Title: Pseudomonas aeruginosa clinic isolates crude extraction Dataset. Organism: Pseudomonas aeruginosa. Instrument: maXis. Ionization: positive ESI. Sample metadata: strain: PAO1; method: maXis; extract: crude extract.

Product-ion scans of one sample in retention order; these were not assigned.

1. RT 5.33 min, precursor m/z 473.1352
mz_values = np.array([165.0918, 240.9381, 244.1593, 303.0382, 308.8762, 393.8110, 409.1640, 410.1692, 417.0726, 473.1338])
intensity_values = np.array([13, 13, 24, 13, 13, 14, 79, 20, 41, 100])

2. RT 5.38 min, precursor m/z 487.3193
mz_values = np.array([244.1631, 245.1651, 332.8510, 368.8625, 374.7997, 392.8199, 410.8270, 425.1434, 428.8409, 446.8485])
intensity_values = np.array([100, 16, 15, 11, 13, 11, 12, 12, 23, 17])

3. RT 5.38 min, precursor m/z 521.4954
mz_values = np.array([260.1585, 261.1592, 373.0535, 392.3362, 404.4893, 442.4691, 451.4948, 480.9741, 498.4782, 507.4821])
intensity_values = np.array([100, 41, 22, 22, 21, 35, 23, 52, 45, 66])

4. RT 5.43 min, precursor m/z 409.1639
mz_values = np.array([214.9148, 316.8421, 321.2013, 322.2018, 339.2111, 340.2111, 352.8586, 357.2248, 370.8674, 409.1650])
intensity_values = np.array([29, 25, 100, 31, 89, 30, 24, 30, 59, 60])

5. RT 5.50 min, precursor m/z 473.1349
mz_values = np.array([147.1168, 156.0668, 226.1100, 321.2050, 343.0943, 396.8285, 409.1636, 410.1631, 450.7527, 473.1365])
intensity_values = np.array([15, 16, 17, 17, 17, 18, 71, 22, 15, 100])

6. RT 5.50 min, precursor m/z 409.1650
mz_values = np.array([251.1240, 256.8753, 321.2030, 322.2041, 339.2104, 340.2128, 350.8595, 352.8671, 357.2211, 409.1643])
intensity_values = np.array([20, 15, 45, 17, 100, 29, 21, 18, 28, 97])

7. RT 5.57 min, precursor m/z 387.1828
mz_values = np.array([175.0110, 176.0125, 181.0174, 227.0423, 231.0732, 264.8638, 275.0604, 331.1245, 332.1272, 339.2115])
intensity_values = np.array([100, 7, 7, 9, 18, 11, 12, 19, 9, 8])

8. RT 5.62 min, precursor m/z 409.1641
mz_values = np.array([314.8499, 321.2017, 334.8587, 339.2091, 340.2160, 352.8613, 357.2221, 368.8722, 370.8704, 409.1631])
intensity_values = np.array([21, 59, 16, 74, 16, 24, 17, 16, 30, 100])

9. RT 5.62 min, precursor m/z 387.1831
mz_values = np.array([101.0572, 175.0099, 193.0221, 227.0397, 231.0748, 275.0616, 331.1227, 332.1295, 339.2113, 353.0671])
intensity_values = np.array([10, 100, 8, 14, 10, 17, 28, 9, 9, 8])

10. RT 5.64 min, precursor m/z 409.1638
mz_values = np.array([316.8357, 321.2010, 322.1996, 334.8549, 339.2103, 340.2188, 352.8643, 357.2215, 370.8723, 409.1648])
intensity_values = np.array([15, 35, 17, 33, 65, 14, 14, 18, 23, 100])

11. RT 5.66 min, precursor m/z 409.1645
mz_values = np.array([274.8875, 321.2020, 322.2048, 332.8613, 339.2094, 357.2265, 359.2382, 368.8695, 370.8690, 409.1629])
intensity_values = np.array([14, 38, 14, 24, 48, 17, 21, 13, 17, 100])

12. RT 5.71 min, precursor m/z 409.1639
mz_values = np.array([274.8896, 286.0132, 316.8519, 321.1985, 334.8519, 339.2126, 340.2122, 350.8654, 357.2213, 409.1629])
intensity_values = np.array([14, 13, 11, 34, 13, 76, 16, 12, 29, 100])

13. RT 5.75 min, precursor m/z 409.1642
mz_values = np.array([223.9170, 316.8406, 321.2014, 322.2104, 323.8938, 339.2118, 340.2178, 341.2177, 370.8717, 409.1642])
intensity_values = np.array([9, 11, 36, 17, 10, 62, 13, 12, 13, 100])

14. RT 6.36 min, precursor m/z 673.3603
mz_values = np.array([315.0974, 381.2487, 382.2552, 495.0060, 503.2360, 504.2612, 527.3025, 528.3032, 556.7435, 673.3591])
intensity_values = np.array([8, 22, 3, 3, 7, 3, 15, 3, 3, 100])

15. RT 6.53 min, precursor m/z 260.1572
mz_values = np.array([147.0637, 159.0642, 175.0570, 176.0623, 186.0522, 188.0643, 198.9131, 200.9199, 218.9327, 260.1565])
intensity_values = np.array([15, 7, 100, 10, 19, 27, 9, 7, 12, 75])

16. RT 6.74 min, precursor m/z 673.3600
mz_values = np.array([167.0836, 188.8176, 293.1244, 315.0987, 381.2498, 395.2816, 444.0967, 503.2340, 527.2990, 673.3577])
intensity_values = np.array([7, 7, 8, 12, 19, 7, 7, 16, 18, 100])

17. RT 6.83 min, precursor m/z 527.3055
mz_values = np.array([211.1235, 212.1263, 357.1783, 358.1854, 381.2511, 382.2552, 428.7478, 443.4850, 470.3011, 527.3058])
intensity_values = np.array([21, 9, 29, 6, 35, 17, 5, 5, 5, 100])

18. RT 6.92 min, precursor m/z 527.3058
mz_values = np.array([169.0405, 187.0529, 211.1238, 212.1241, 315.1879, 357.1802, 358.1812, 381.2505, 382.2534, 527.3051])
intensity_values = np.array([10, 6, 48, 6, 5, 50, 9, 50, 17, 100])

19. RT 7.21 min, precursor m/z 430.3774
mz_values = np.array([166.0388, 267.1585, 285.1608, 300.8781, 303.1760, 311.2863, 312.2904, 373.1764, 401.2269, 430.3710])
intensity_values = np.array([5, 14, 13, 5, 18, 100, 21, 5, 5, 5])

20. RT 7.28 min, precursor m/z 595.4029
mz_values = np.array([219.0094, 260.1587, 293.1637, 294.1665, 325.2236, 346.9421, 395.1226, 443.9836, 459.7753, 481.4741])
intensity_values = np.array([8, 7, 100, 30, 16, 8, 8, 10, 8, 11])

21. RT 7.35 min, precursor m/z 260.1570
mz_values = np.array([146.0547, 175.0582, 176.0639, 186.0490, 202.0781, 218.9307, 234.9440, 236.9379, 254.9493, 260.1571])
intensity_values = np.array([11, 100, 20, 19, 14, 10, 13, 18, 8, 49])

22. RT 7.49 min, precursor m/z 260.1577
mz_values = np.array([146.0562, 147.0646, 175.0576, 176.0615, 186.0470, 198.9132, 200.9219, 234.9333, 236.9418, 260.1570])
intensity_values = np.array([11, 13, 57, 15, 15, 10, 20, 10, 15, 100])

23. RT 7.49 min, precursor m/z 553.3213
mz_values = np.array([194.1544, 237.1372, 270.1764, 311.2474, 313.0898, 357.1826, 407.2627, 452.8582, 537.3324, 553.3219])
intensity_values = np.array([27, 33, 39, 37, 39, 37, 45, 28, 36, 100])

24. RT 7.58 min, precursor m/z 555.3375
mz_values = np.array([211.1230, 260.1529, 357.1794, 358.1792, 385.2072, 409.2794, 413.2068, 537.3359, 538.3401, 555.3375])
intensity_values = np.array([16, 15, 30, 17, 20, 63, 17, 20, 31, 100])

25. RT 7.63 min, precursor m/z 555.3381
mz_values = np.array([211.1252, 251.0829, 313.0924, 357.1782, 358.1836, 385.2105, 409.2824, 410.2784, 411.2000, 555.3363])
intensity_values = np.array([14, 6, 7, 24, 8, 18, 25, 16, 11, 100])

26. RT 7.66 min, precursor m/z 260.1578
mz_values = np.array([147.0621, 175.0571, 176.0618, 186.0483, 188.0665, 198.9111, 202.0798, 235.9319, 236.9424, 260.1581])
intensity_values = np.array([11, 63, 8, 16, 17, 8, 10, 9, 9, 100])

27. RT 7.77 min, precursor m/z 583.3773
mz_values = np.array([117.0892, 186.1172, 211.1338, 388.8101, 444.8558, 459.2978, 490.8505, 581.3024, 581.3464, 583.3763])
intensity_values = np.array([14, 27, 15, 16, 16, 15, 14, 17, 22, 100])

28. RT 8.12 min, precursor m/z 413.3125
mz_values = np.array([153.0520, 279.1955, 295.1873, 296.1943, 313.1970, 314.1976, 314.8453, 331.2037, 332.2084, 413.3135])
intensity_values = np.array([32, 22, 100, 38, 82, 27, 45, 41, 23, 63])

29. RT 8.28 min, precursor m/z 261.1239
mz_values = np.array([121.0190, 130.0588, 134.0986, 139.0050, 147.0627, 175.0576, 176.0628, 188.0671, 200.9102, 257.1167])
intensity_values = np.array([9, 11, 8, 8, 21, 100, 15, 26, 13, 8])

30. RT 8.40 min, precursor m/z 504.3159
mz_values = np.array([216.0967, 236.1237, 252.1156, 254.1292, 303.1424, 305.1622, 332.1732, 392.1945, 444.2994, 504.3198])
intensity_values = np.array([19, 26, 16, 30, 25, 14, 13, 22, 43, 100])

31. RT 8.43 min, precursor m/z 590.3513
mz_values = np.array([295.1870, 313.1958, 314.2037, 331.2086, 332.2104, 349.2140, 418.2172, 530.3330, 588.3318, 590.3506])
intensity_values = np.array([75, 100, 30, 81, 25, 24, 23, 36, 22, 95])

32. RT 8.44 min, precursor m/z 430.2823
mz_values = np.array([158.9603, 215.1732, 260.1780, 275.1258, 276.2057, 281.7505, 318.1576, 427.3292, 428.3338, 430.2816])
intensity_values = np.array([16, 14, 15, 14, 16, 14, 74, 20, 17, 100])

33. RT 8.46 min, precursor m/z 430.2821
mz_values = np.array([237.1188, 318.1606, 319.1629, 331.2013, 332.2070, 367.2788, 404.2246, 427.3226, 428.3340, 430.2805])
intensity_values = np.array([10, 74, 17, 12, 11, 11, 12, 16, 16, 100])

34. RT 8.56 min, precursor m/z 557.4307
mz_values = np.array([112.0228, 245.1529, 341.2932, 378.2794, 378.7816, 379.2837, 379.7793, 415.2655])
intensity_values = np.array([3, 19, 4, 100, 53, 15, 5, 3])

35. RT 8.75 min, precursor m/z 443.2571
mz_values = np.array([112.9848, 259.1619, 323.2182, 324.2223, 325.2017, 341.2253, 342.2281, 359.2356, 360.2396, 441.3444])
intensity_values = np.array([11, 11, 82, 15, 10, 96, 36, 42, 18, 100])

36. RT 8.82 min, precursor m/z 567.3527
mz_values = np.array([129.9846, 226.9447, 277.1703, 278.1789, 279.1846, 300.2022, 327.1484, 329.1616, 409.2509, 567.3508])
intensity_values = np.array([8, 10, 100, 23, 33, 8, 53, 42, 9, 16])

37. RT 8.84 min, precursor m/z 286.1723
mz_values = np.array([146.0562, 166.1260, 174.0510, 175.0585, 176.0620, 186.0505, 188.0650, 189.0688, 202.0807, 286.1740])
intensity_values = np.array([29, 9, 16, 74, 19, 100, 38, 17, 13, 52])

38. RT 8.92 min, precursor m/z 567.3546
mz_values = np.array([226.9470, 277.1698, 278.1737, 279.1862, 327.1496, 328.1520, 329.1636, 390.8421, 505.3530, 567.3569])
intensity_values = np.array([18, 100, 17, 16, 66, 24, 17, 13, 10, 13])

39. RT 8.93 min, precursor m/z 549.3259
mz_values = np.array([179.0629, 183.1740, 225.0696, 235.1255, 377.1782, 433.2484, 437.2084, 489.3034, 490.3080, 549.3261])
intensity_values = np.array([9, 8, 41, 8, 9, 16, 26, 31, 14, 100])

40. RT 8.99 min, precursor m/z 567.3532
mz_values = np.array([226.9436, 277.1696, 278.1723, 279.1848, 327.1510, 328.1529, 329.1555, 483.3597, 504.3526, 565.3754])
intensity_values = np.array([17, 100, 14, 13, 42, 12, 9, 11, 12, 9])

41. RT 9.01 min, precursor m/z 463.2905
mz_values = np.array([157.0473, 203.0565, 216.1049, 228.0973, 332.1976, 351.1679, 354.6911, 419.2746, 461.4352, 463.2890])
intensity_values = np.array([9, 8, 8, 8, 7, 31, 8, 7, 7, 100])

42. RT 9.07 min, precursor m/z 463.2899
mz_values = np.array([141.0495, 157.0523, 161.0104, 184.0460, 227.0591, 266.0143, 342.8493, 351.1708, 352.1894, 463.2919])
intensity_values = np.array([21, 17, 15, 14, 14, 15, 15, 54, 24, 100])

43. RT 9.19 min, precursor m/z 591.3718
mz_values = np.array([153.0524, 362.8173, 409.0176, 459.1860, 479.2501, 480.2511, 517.2961, 532.4226, 589.8055, 591.3736])
intensity_values = np.array([5, 5, 5, 7, 13, 10, 9, 5, 6, 100])

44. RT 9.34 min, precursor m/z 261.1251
mz_values = np.array([65.9191, 99.9721, 130.9980, 146.0547, 147.0627, 159.0603, 163.0562, 175.0579, 176.0622, 188.0665])
intensity_values = np.array([22, 20, 21, 39, 31, 20, 21, 100, 28, 43])

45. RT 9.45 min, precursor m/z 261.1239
mz_values = np.array([146.0596, 165.0612, 167.7965, 175.0559, 176.0609, 180.8114, 188.0642, 189.0732, 247.1307, 259.1363])
intensity_values = np.array([17, 16, 16, 100, 17, 18, 18, 33, 16, 18])

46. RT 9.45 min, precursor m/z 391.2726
mz_values = np.array([48.0733, 113.8724, 121.0239, 149.0192, 150.0243, 151.0315, 169.0071, 184.8827, 299.2725, 320.0998])
intensity_values = np.array([11, 14, 17, 100, 12, 12, 12, 26, 12, 12])

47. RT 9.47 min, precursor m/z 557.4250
mz_values = np.array([251.1209, 308.8936, 374.2225, 375.2290, 380.8558, 392.2692, 446.2397, 486.3431, 487.3438, 557.4240])
intensity_values = np.array([6, 5, 4, 5, 4, 4, 4, 19, 14, 100])

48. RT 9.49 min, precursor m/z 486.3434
mz_values = np.array([181.0496, 207.9379, 211.9496, 221.0481, 228.0253, 262.0954, 374.2201, 375.2219, 460.7270, 486.3430])
intensity_values = np.array([6, 5, 6, 6, 6, 20, 67, 28, 6, 100])

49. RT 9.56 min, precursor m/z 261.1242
mz_values = np.array([58.9668, 146.0556, 147.0673, 148.0616, 163.0207, 175.0573, 176.0593, 218.0919, 237.0851, 261.1270])
intensity_values = np.array([13, 19, 21, 13, 14, 100, 24, 12, 13, 32])

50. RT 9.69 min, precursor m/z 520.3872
mz_values = np.array([190.1139, 191.1024, 209.1126, 210.1091, 232.1261, 250.1375, 278.1299, 362.2550, 408.2595, 520.3837])
intensity_values = np.array([21, 42, 26, 21, 20, 100, 38, 21, 41, 84])

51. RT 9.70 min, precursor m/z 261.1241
mz_values = np.array([106.9285, 138.8808, 175.0573, 176.0598, 179.0878, 188.0652, 191.0847, 202.0770, 248.1448, 261.1237])
intensity_values = np.array([16, 15, 100, 45, 15, 21, 15, 15, 17, 30])

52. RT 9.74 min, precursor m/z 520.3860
mz_values = np.array([191.1002, 209.1112, 250.1363, 251.1372, 278.1308, 279.1364, 296.1417, 408.2630, 409.2560, 520.3846])
intensity_values = np.array([20, 10, 100, 23, 17, 14, 17, 18, 8, 17])

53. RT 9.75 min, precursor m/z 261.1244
mz_values = np.array([119.0625, 146.0540, 147.0644, 159.0603, 175.0581, 188.0652, 189.0755, 247.1255, 248.1237, 261.1271])
intensity_values = np.array([15, 21, 54, 22, 100, 22, 22, 16, 23, 17])

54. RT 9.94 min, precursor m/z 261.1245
mz_values = np.array([51.0741, 146.0500, 147.0616, 147.8366, 162.0570, 175.0583, 176.0625, 246.1186, 257.1135, 261.1236])
intensity_values = np.array([15, 14, 25, 18, 15, 100, 29, 16, 15, 40])

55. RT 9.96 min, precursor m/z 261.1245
mz_values = np.array([130.0595, 147.0629, 175.0573, 175.7918, 176.0570, 188.0660, 190.0825, 217.1618, 248.1270, 261.1264])
intensity_values = np.array([16, 16, 100, 12, 20, 30, 15, 13, 18, 34])

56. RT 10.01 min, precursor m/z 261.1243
mz_values = np.array([106.0705, 118.1549, 162.0367, 163.0562, 175.0580, 176.0623, 177.1658, 188.0668, 189.0746, 261.1240])
intensity_values = np.array([24, 23, 21, 21, 100, 52, 21, 64, 28, 61])

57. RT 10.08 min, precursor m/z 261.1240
mz_values = np.array([133.0469, 134.0549, 140.0152, 148.0640, 175.0590, 176.0630, 196.2303, 214.1532, 248.1479, 261.1246])
intensity_values = np.array([24, 11, 13, 20, 100, 19, 13, 11, 11, 26])

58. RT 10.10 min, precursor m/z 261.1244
mz_values = np.array([146.0574, 147.0634, 172.0747, 175.0570, 176.0639, 189.0690, 233.0991, 245.1097, 248.1247, 261.1237])
intensity_values = np.array([26, 25, 26, 100, 37, 26, 45, 26, 38, 77])

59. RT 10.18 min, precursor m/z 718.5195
mz_values = np.array([226.9457, 239.2322, 242.9176, 265.2417, 313.2632, 480.2881, 577.5032, 578.5062, 579.5139, 608.7448])
intensity_values = np.array([8, 4, 8, 5, 5, 4, 100, 57, 14, 4])

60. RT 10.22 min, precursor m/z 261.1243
mz_values = np.array([130.0663, 140.9748, 146.0597, 147.0676, 158.0538, 175.0582, 186.0509, 248.1219, 249.1272, 261.1251])
intensity_values = np.array([15, 13, 13, 17, 13, 100, 13, 32, 13, 34])

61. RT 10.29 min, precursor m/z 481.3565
mz_values = np.array([140.9548, 196.9777, 225.0793, 263.1912, 264.1976, 298.2376, 312.1653, 313.1754, 314.1731, 481.3552])
intensity_values = np.array([12, 9, 10, 82, 21, 10, 9, 25, 15, 100])

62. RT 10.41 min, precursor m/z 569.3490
mz_values = np.array([158.9606, 158.9876, 174.9463, 175.9395, 180.9720, 219.1272, 226.9454, 322.8686, 401.1823, 567.3060])
intensity_values = np.array([24, 14, 13, 16, 13, 17, 100, 12, 19, 14])

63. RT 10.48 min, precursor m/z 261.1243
mz_values = np.array([130.0640, 146.0531, 151.1367, 175.0579, 177.0654, 187.1160, 188.0608, 189.0746, 234.1145, 261.1240])
intensity_values = np.array([15, 17, 14, 100, 15, 14, 15, 22, 14, 39])

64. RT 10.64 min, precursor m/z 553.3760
mz_values = np.array([263.1915, 313.1720, 314.1745, 315.1704, 550.6218, 551.4189, 553.3745])
intensity_values = np.array([7, 100, 26, 6, 4, 3, 19])

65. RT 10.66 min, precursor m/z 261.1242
mz_values = np.array([125.9750, 147.0618, 171.0925, 175.0589, 176.0630, 177.0732, 187.0538, 188.0666, 234.1267, 261.1245])
intensity_values = np.array([17, 24, 17, 100, 55, 19, 18, 46, 20, 57])

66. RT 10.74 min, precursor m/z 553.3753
mz_values = np.array([135.9221, 169.0485, 230.9268, 263.1924, 313.1724, 314.1756, 315.1644, 495.4443, 551.3358, 553.3752])
intensity_values = np.array([6, 5, 9, 12, 100, 29, 7, 5, 11, 22])

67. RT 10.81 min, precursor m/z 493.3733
mz_values = np.array([206.1475, 208.0986, 222.9051, 223.1270, 240.9125, 269.1288, 381.2500, 381.7514, 382.2566, 493.3729])
intensity_values = np.array([5, 6, 5, 6, 10, 19, 54, 5, 18, 100])

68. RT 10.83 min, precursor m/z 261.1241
mz_values = np.array([53.0648, 147.0639, 175.0572, 176.0578, 201.0802, 228.9844, 246.1311, 247.1025, 248.1260, 261.1242])
intensity_values = np.array([14, 19, 100, 24, 13, 13, 13, 14, 13, 40])

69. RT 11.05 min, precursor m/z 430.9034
mz_values = np.array([68.9984, 90.9737, 100.9730, 138.9441, 158.9605, 159.9611, 226.9429, 300.8781, 311.3597, 429.3117])
intensity_values = np.array([10, 17, 10, 11, 100, 9, 40, 15, 9, 16])

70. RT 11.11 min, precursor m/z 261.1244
mz_values = np.array([61.0468, 64.0368, 122.0963, 147.0641, 175.0575, 176.0662, 188.0709, 247.1259, 248.1258, 261.1236])
intensity_values = np.array([15, 16, 15, 21, 100, 43, 31, 15, 17, 24])

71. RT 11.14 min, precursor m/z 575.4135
mz_values = np.array([158.9605, 182.0492, 226.9482, 239.0480, 242.9089, 300.8919, 463.2901, 464.2965, 573.4189, 575.4142])
intensity_values = np.array([2, 2, 4, 3, 2, 2, 14, 6, 3, 100])

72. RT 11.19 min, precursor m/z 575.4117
mz_values = np.array([237.0239, 309.0966, 351.1637, 391.2850, 392.8486, 463.2933, 464.2946, 539.3570, 573.5197, 575.4127])
intensity_values = np.array([13, 12, 12, 11, 11, 43, 11, 15, 11, 100])

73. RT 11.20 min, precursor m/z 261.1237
mz_values = np.array([120.0434, 130.0618, 159.0654, 175.0572, 176.0598, 205.0967, 233.0931, 248.1234, 253.8231, 261.1216])
intensity_values = np.array([12, 10, 11, 100, 20, 10, 10, 25, 12, 15])

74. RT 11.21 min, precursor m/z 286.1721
mz_values = np.array([146.0572, 174.0504, 175.0580, 176.0597, 186.0497, 187.0555, 188.0654, 200.0683, 202.0779, 286.1721])
intensity_values = np.array([20, 19, 64, 11, 100, 12, 38, 12, 11, 45])

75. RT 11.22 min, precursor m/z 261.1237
mz_values = np.array([71.0573, 144.0760, 147.0638, 171.1003, 175.0575, 176.0637, 188.0657, 189.0734, 248.1282, 261.1234])
intensity_values = np.array([10, 8, 20, 8, 100, 14, 10, 18, 11, 18])

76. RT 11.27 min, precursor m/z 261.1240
mz_values = np.array([120.1502, 147.0647, 149.1625, 175.0570, 176.0599, 202.0780, 218.0890, 238.2105, 248.1248, 261.1256])
intensity_values = np.array([13, 28, 14, 100, 21, 17, 12, 14, 12, 36])

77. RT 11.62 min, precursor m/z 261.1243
mz_values = np.array([121.9556, 146.0565, 147.0663, 175.0595, 176.0600, 189.0692, 200.0942, 248.1177, 258.1383, 261.1277])
intensity_values = np.array([22, 31, 20, 100, 80, 29, 25, 23, 22, 85])

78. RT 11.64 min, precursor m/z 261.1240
mz_values = np.array([94.0119, 121.0720, 135.9847, 175.0566, 176.0600, 188.0657, 189.0618, 226.0383, 257.0976, 261.1265])
intensity_values = np.array([14, 15, 20, 100, 26, 25, 24, 15, 17, 51])

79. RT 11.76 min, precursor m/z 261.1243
mz_values = np.array([118.0641, 133.0756, 147.0636, 175.0583, 176.0668, 177.0732, 188.0672, 247.1151, 248.1193, 261.1247])
intensity_values = np.array([19, 20, 26, 100, 29, 20, 27, 37, 35, 29])

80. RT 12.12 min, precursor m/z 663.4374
mz_values = np.array([158.9585, 495.2541, 496.2544, 551.3137, 552.3138, 554.3290, 607.3735, 608.3792, 609.3873, 663.4302])
intensity_values = np.array([13, 44, 26, 100, 40, 11, 77, 31, 10, 15])

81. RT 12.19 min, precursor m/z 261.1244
mz_values = np.array([45.0204, 66.0177, 162.0469, 172.0930, 175.0582, 176.0640, 216.1313, 248.1275, 249.1392, 261.1243])
intensity_values = np.array([12, 15, 12, 13, 100, 12, 12, 14, 13, 65])

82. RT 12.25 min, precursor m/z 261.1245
mz_values = np.array([130.0641, 131.1369, 175.0577, 188.0633, 232.9959, 235.1322, 237.8882, 245.1149, 246.1186, 261.1248])
intensity_values = np.array([22, 24, 100, 28, 25, 26, 22, 49, 21, 46])

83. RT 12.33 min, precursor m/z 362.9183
mz_values = np.array([90.9749, 104.9875, 106.8709, 156.9826, 158.9592, 158.9976, 159.9597, 226.9438, 268.2933, 275.1457])
intensity_values = np.array([38, 12, 9, 6, 100, 6, 13, 24, 9, 9])

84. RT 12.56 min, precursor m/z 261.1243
mz_values = np.array([56.9379, 75.1073, 120.0434, 175.0567, 176.0655, 186.0808, 188.0613, 245.1069, 246.1070, 261.1209])
intensity_values = np.array([23, 21, 21, 100, 40, 19, 40, 38, 23, 33])

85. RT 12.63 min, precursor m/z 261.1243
mz_values = np.array([74.9143, 87.0543, 126.0264, 134.0549, 175.0579, 176.0628, 188.0645, 241.0277, 259.1492, 261.1254])
intensity_values = np.array([13, 13, 12, 13, 100, 20, 20, 14, 14, 62])

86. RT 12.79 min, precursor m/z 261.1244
mz_values = np.array([146.0560, 147.0602, 158.0510, 159.0654, 175.0560, 188.0680, 233.1022, 246.1165, 248.1207, 261.1260])
intensity_values = np.array([18, 22, 19, 21, 100, 17, 28, 33, 29, 31])

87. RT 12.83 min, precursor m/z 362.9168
mz_values = np.array([90.9724, 118.0598, 157.0249, 158.9590, 159.9685, 206.1863, 226.9424, 279.1523, 360.3589, 361.1333])
intensity_values = np.array([35, 13, 16, 100, 14, 12, 37, 12, 14, 10])

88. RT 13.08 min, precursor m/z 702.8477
mz_values = np.array([158.9598, 226.9453, 227.9511, 294.9313, 362.9162, 430.9038])
intensity_values = np.array([11, 100, 8, 12, 34, 10])

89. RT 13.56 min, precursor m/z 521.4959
mz_values = np.array([310.9177, 395.4837, 433.4644, 442.4781, 451.4781, 454.9135, 480.9724, 498.4825, 507.4856, 508.0013])
intensity_values = np.array([17, 18, 21, 27, 56, 17, 24, 51, 100, 24])

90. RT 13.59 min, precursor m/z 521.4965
mz_values = np.array([285.3040, 395.4751, 424.4659, 448.0794, 451.4799, 451.9772, 480.4689, 498.4819, 507.4811, 516.4849])
intensity_values = np.array([21, 30, 21, 21, 63, 29, 27, 39, 100, 21])
